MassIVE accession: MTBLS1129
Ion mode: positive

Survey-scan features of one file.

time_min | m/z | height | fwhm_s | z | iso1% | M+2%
8.15 | 804.549 | 2.8e5 | 3 | 1 | 41 | -
8.15 | 723.538 | 1.1e5 | 3 | 1 | 40 | -
8.15 | 768.580 | 9.0e4 | 3 | 1 | 30 | 12
8.15 | 782.851 | 8.8e4 | 3 | 1 | 13 | -
8.15 | 752.521 | 8.6e4 | 3 | 1 | 32 | -
8.19 | 196.171 | 2.1e5 | 60 | - | - | -
8.59 | 413.266 | 4.7e5 | 3 | 1 | 18 | 2
8.75 | 338.342 | 1.7e5 | 3 | 1 | 18 | 2
10.58 | 144.984 | 1.9e6 | 2 | 1 | 3 | 44
10.58 | 103.958 | 1.1e6 | 2 | 1 | 1 | 42
10.58 | 124.088 | 3.5e5 | 6 | - | - | -
10.58 | 493.312 | 8.3e4 | 3 | 1 | 22 | 4
10.58 | 537.340 | 7.9e4 | 3 | 1 | 23 | 4
10.59 | 850.552 | 6.5e5 | 1 | 1 | 32 | 8
10.59 | 725.554 | 3.5e5 | 1 | 1 | 32 | 5
10.59 | 848.535 | 2.6e5 | 1 | - | - | -
10.59 | 876.567 | 2.2e5 | 1 | 1 | 34 | -
10.59 | 804.549 | 2.1e5 | 2 | 1 | 38 | -
10.59 | 798.538 | 2.0e5 | 1 | 1 | 27 | -
10.59 | 828.550 | 1.3e5 | 1 | 1 | 34 | -
10.59 | 824.549 | 9.5e4 | 1 | 1 | 27 | 26
10.60 | 782.565 | 3.2e6 | 2 | 1 | 41 | -
10.60 | 780.551 | 1.6e6 | 2 | 1 | 39 | -
10.60 | 808.576 | 1.3e6 | 1 | 1 | 37 | -
10.60 | 810.595 | 7.1e5 | 2 | 1 | 31 | 18
10.60 | 806.564 | 6.5e5 | 2 | 1 | 34 | -
10.60 | 754.535 | 2.9e5 | 2 | 1 | 33 | -
10.60 | 756.551 | 2.3e5 | 2 | 1 | 29 | -
10.60 | 832.579 | 2.0e5 | 2 | 1 | 32 | -
10.60 | 768.575 | 1.4e5 | 2 | - | - | -
10.60 | 782.849 | 1.1e5 | 1 | - | - | -
10.60 | 834.592 | 9.2e4 | 2 | 1 | 27 | -
10.60 | 766.568 | 8.6e4 | 2 | - | - | -
10.60 | 703.572 | 4.5e5 | 2 | 1 | 37 | 21
10.60 | 214.918 | 3.1e5 | 1 | 1 | 4 | -
10.60 | 758.844 | 9.9e4 | 2 | - | - | -
10.61 | 760.580 | 6.2e6 | 2 | 1 | 35 | -
10.61 | 758.567 | 3.0e6 | 2 | 1 | 36 | -
10.61 | 786.597 | 2.4e6 | 2 | 1 | 35 | -
10.61 | 788.611 | 7.9e5 | 2 | 1 | 30 | -
10.61 | 732.552 | 5.8e5 | 2 | 1 | 33 | -
10.61 | 399.768 | 3.7e5 | 2 | 2 | 41 | -
10.61 | 478.330 | 3.0e5 | 2 | 1 | 20 | 5
10.61 | 746.592 | 2.9e5 | 2 | 1 | 35 | -
10.61 | 744.577 | 2.3e5 | 2 | 1 | 35 | -
10.61 | 760.863 | 2.2e5 | 2 | 1 | 11 | -
10.61 | 398.763 | 2.2e5 | 2 | 2 | 42 | -
10.61 | 734.566 | 1.9e5 | 2 | - | - | -
10.61 | 412.776 | 1.7e5 | 2 | 2 | 43 | -
10.61 | 504.344 | 1.3e5 | 2 | 1 | 25 | -
10.61 | 772.608 | 1.1e5 | 2 | 1 | 37 | 72
10.61 | 371.263 | 1.1e5 | 2 | 2 | 46 | -
10.61 | 770.606 | 7.6e4 | 2 | 1 | 33 | -
10.61 | 411.770 | 7.3e4 | 2 | 2 | 43 | -
10.61 | 139.990 | 2.6e5 | 3 | - | - | -
10.61 | 141.984 | 9.0e4 | 3 | 1 | 10 | 16
10.62 | 137.988 | 8.0e4 | 5 | 1 | 12 | -
10.67 | 128.951 | 2.1e5 | 39 | - | - | -
10.69 | 158.963 | 9.0e4 | 14 | - | - | -
10.70 | 125.987 | 2.3e5 | 18 | - | - | -
10.71 | 130.967 | 3.1e5 | 14 | 1 | 4 | 1
10.93 | 113.964 | 3.8e5 | 40 | - | - | -
11.00 | 214.920 | 9.3e5 | 1 | 1 | 4 | -
11.00 | 84.960 | 8.4e5 | 1 | - | - | -
11.00 | 298.045 | 7.9e4 | 2 | - | - | -
11.10 | 141.960 | 3.0e5 | 42 | - | - | -
11.50 | 214.919 | 9.2e5 | 1 | 1 | 3 | -
11.50 | 84.960 | 8.3e5 | 1 | 1 | 1 | -
11.50 | 298.045 | 9.7e4 | 1 | - | - | -
